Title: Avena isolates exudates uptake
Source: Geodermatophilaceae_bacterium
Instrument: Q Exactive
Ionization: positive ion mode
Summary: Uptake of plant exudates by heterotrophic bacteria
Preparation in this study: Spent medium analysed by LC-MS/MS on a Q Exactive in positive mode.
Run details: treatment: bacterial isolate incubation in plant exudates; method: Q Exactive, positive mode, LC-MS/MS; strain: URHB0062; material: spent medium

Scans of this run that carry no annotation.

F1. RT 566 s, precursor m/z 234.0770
112.074	40
144.171	3
144.993	100
234.077	78

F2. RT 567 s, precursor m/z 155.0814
58.066	2
95.061	58
109.077	4
130.061	2
131.962	9
137.071	100
149.972	12
155.082	45

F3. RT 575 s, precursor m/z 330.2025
84.082	100
98.985	19
176.989	3
201.172	15
252.170	2
253.167	2

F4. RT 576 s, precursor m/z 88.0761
68.050	1
70.066	35
71.069	1
72.045	4
72.082	14
88.076	100

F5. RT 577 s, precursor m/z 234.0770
112.074	29
144.993	100
199.122	2
203.895	2
234.078	57

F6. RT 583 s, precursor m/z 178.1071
58.066	3
88.022	28
88.076	5
114.092	15
132.102	100
133.105	3
149.024	4
160.097	3
178.108	73

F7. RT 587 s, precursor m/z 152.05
58.066	29
59.074	34
70.035	3
76.090	3
78.944	3
88.940	3
134.060	7
152.048	100

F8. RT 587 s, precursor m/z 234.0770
103.039	4
112.074	33
144.993	100
184.861	2
234.077	52

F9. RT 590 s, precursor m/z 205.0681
54.007	2
57.071	16
67.020	3
116.053	15
142.035	11
148.959	2
149.024	100
150.027	4
205.069	28

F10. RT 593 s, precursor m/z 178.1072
88.022	17
88.076	7
102.092	2
104.072	2
114.092	14
132.102	100
178.108	86

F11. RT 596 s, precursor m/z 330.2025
53.067	2
76.049	3
84.082	100
98.985	31
105.038	3
126.055	4
136.027	3
181.097	4
201.171	5
252.172	4
330.206	11

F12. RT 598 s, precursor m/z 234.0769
88.022	2
112.074	30
144.993	100
234.077	54

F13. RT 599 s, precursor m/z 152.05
52.945	2
58.066	18
59.074	21
79.022	4
134.059	3
152.048	100

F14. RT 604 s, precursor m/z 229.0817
182.841	6
211.072	42
212.862	6
229.083	100

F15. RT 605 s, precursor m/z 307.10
53.917	3
88.077	4
100.076	5
128.071	7
130.087	4
143.138	3
146.081	100
203.800	4
219.175	16
265.739	4
307.100	58

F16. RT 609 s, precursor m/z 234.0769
112.074	31
144.993	100
234.078	52

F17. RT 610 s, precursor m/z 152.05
58.066	22
59.074	27
94.903	3
108.111	2
116.159	3
152.048	100

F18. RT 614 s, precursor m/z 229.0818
51.921	2
55.055	2
61.000	3
70.066	4
72.082	4
83.086	5
87.045	5
97.029	5
143.082	5
175.865	4
211.072	49
229.083	100

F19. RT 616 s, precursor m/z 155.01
57.035	12
98.985	100
155.011	13

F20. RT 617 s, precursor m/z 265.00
70.066	3
103.040	8
175.039	6
219.066	5
223.977	31
241.988	100
244.738	4
256.004	20

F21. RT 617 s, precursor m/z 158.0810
56.051	32
58.066	40
68.050	12
70.030	10
70.066	25
72.045	8
74.932	54
76.929	45
82.066	22
83.050	20
86.061	25
88.077	21
100.076	91
112.076	100
114.056	83
116.972	10
128.071	53
130.087	72
131.082	11
140.071	27
142.050	12
158.082	12

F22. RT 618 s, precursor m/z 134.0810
70.066	20
74.932	2
88.077	100
116.071	2
134.082	33

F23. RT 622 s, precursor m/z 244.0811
74.087	3
84.045	7
97.029	48
106.089	3
130.050	100
130.939	3
142.050	12
180.066	15
212.869	5
223.763	4
226.072	33
240.740	3
244.082	3

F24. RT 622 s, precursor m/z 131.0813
56.051	36
58.066	25
60.045	22
70.066	4
72.069	17
84.045	40
85.029	5
85.049	3
85.077	40
86.061	15
87.092	7
88.040	50
88.076	4
100.040	3
102.056	90
113.071	3
114.055	14
114.962	4
131.082	100

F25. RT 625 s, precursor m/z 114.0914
53.003	1
55.019	1
58.066	1
68.050	14
69.034	7
69.071	5
70.066	2
72.046	1
79.055	7
85.029	2
85.077	2
86.061	6
95.061	6
96.082	6
97.029	1
114.092	100

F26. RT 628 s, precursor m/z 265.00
103.040	5
119.102	4
223.977	35
241.988	98
247.073	5
256.003	32
265.004	100

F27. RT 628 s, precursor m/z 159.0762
56.051	2
58.066	6
70.066	2
76.929	11
85.077	13
87.093	2
88.040	2
99.045	4
102.056	16
112.076	2
113.072	5
114.056	15
131.082	100
132.086	5
159.077	11

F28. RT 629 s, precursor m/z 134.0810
70.066	22
71.050	7
74.932	5
79.055	3
88.077	100
89.061	22
99.045	3
105.070	3
116.071	3
132.117	3
134.082	40

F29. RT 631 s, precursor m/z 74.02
54.003	88
56.050	100
65.219	76
65.397	84

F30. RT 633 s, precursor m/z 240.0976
51.988	5
60.045	29
95.061	26
103.076	6
166.098	26
194.093	100
212.103	25
212.864	6
222.088	10
240.098	96

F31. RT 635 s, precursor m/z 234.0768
69.034	3
97.088	3
112.074	25
144.993	100
230.109	3
234.078	48

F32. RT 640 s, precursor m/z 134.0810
56.051	6
70.066	2
74.061	100
88.076	14
134.082	19

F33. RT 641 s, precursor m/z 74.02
56.051	100
57.895	20

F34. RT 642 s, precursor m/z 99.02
55.055	13
56.966	100
71.953	64
83.086	26

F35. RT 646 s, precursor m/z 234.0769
60.010	3
94.976	3
112.074	23
144.993	100
234.078	53

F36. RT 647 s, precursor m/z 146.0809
55.055	11
60.045	9
70.030	8
82.066	94
86.061	4
88.040	5
100.040	12
100.076	59
128.071	41
146.081	100

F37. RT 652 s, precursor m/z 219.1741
63.936	4
66.004	4
132.066	10
176.891	5
188.193	5
219.175	100

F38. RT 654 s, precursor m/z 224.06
93.981	3
178.050	15
206.045	100
207.048	5

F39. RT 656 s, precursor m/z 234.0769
83.061	4
112.074	37
144.993	100
174.077	6
234.077	55

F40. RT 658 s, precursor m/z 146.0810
55.055	10
74.025	2
82.066	100
86.061	3
100.076	59
128.071	34
146.081	95

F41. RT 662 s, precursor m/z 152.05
58.066	30
59.074	34
63.981	3
77.056	2
89.091	6
106.117	6
134.060	14
152.048	100

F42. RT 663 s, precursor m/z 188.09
67.923	4
83.086	15
88.022	100
89.026	6
90.019	5
128.071	90
142.087	45
188.092	54

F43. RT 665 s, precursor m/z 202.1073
102.092	4
142.087	100
144.190	2
202.108	40

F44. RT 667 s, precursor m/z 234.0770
55.892	4
78.878	5
112.074	35
140.859	4
144.994	100
174.077	22
234.078	69

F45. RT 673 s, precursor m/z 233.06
88.022	4
112.074	30
144.993	100
174.077	49
189.013	5
211.822	5
233.064	85

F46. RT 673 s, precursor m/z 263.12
77.953	5
102.056	8
104.993	100
138.106	5
263.124	83

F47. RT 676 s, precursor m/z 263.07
104.112	5
104.993	100
163.042	8

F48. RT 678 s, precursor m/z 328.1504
52.056	3
67.059	3
98.985	100
114.055	30
174.992	14
176.989	5
192.009	3
227.103	68
275.884	4
328.151	71

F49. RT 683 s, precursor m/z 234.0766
52.048	2
88.022	4
112.074	37
120.080	3
144.993	100
174.077	6
234.077	63

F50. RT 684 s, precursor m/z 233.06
103.040	22
112.074	33
135.137	3
144.993	90
158.979	4
174.076	8
193.949	3
233.064	100

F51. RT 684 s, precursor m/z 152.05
58.066	21
59.074	24
134.060	4
152.048	100

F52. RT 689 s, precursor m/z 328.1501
98.985	34
114.056	25
168.066	2
174.992	7
183.114	7
185.093	7
196.073	12
210.125	8
227.103	100
228.108	3
238.118	3
328.151	71

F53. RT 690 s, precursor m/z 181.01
62.983	22
84.883	4
95.114	3
98.976	95
99.111	4
104.993	38
116.986	100
120.988	22
132.987	5
134.997	65
140.002	5
162.998	34
181.009	16

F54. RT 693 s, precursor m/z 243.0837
60.049	5
70.064	6
84.991	7
86.088	7
128.930	7
130.939	15
143.919	7
196.784	7
225.087	15
243.081	100

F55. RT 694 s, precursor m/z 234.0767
90.072	2
112.074	26
144.993	100
234.078	60

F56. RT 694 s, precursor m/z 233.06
54.079	4
55.069	5
112.074	30
144.993	100
233.064	71

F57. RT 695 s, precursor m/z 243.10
117.000	3
130.939	12
132.953	3
212.858	3
225.088	31
243.098	100

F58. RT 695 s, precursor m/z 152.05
56.083	3
58.066	31
59.074	34
87.935	3
101.096	3
134.060	6
152.047	100

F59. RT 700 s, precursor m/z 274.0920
65.975	3
97.029	58
127.040	6
130.050	100
142.050	21
192.065	7
212.855	4
226.072	13
238.071	38
249.227	4
256.082	16

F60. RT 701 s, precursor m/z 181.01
51.901	3
62.983	14
98.976	100
104.993	23
116.986	93
120.988	9
132.988	6
134.997	59
140.002	7
153.008	6
162.998	18
181.009	14

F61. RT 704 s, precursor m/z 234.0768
112.074	31
144.993	100
150.005	3
152.923	4
186.137	4
234.078	74

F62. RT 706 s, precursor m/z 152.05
58.066	26
59.074	32
60.078	3
74.106	3
75.084	3
77.892	3
90.069	3
134.061	5
152.048	100

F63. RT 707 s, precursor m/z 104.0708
58.066	6
60.082	5
69.034	23
86.061	26
87.045	100
104.071	5
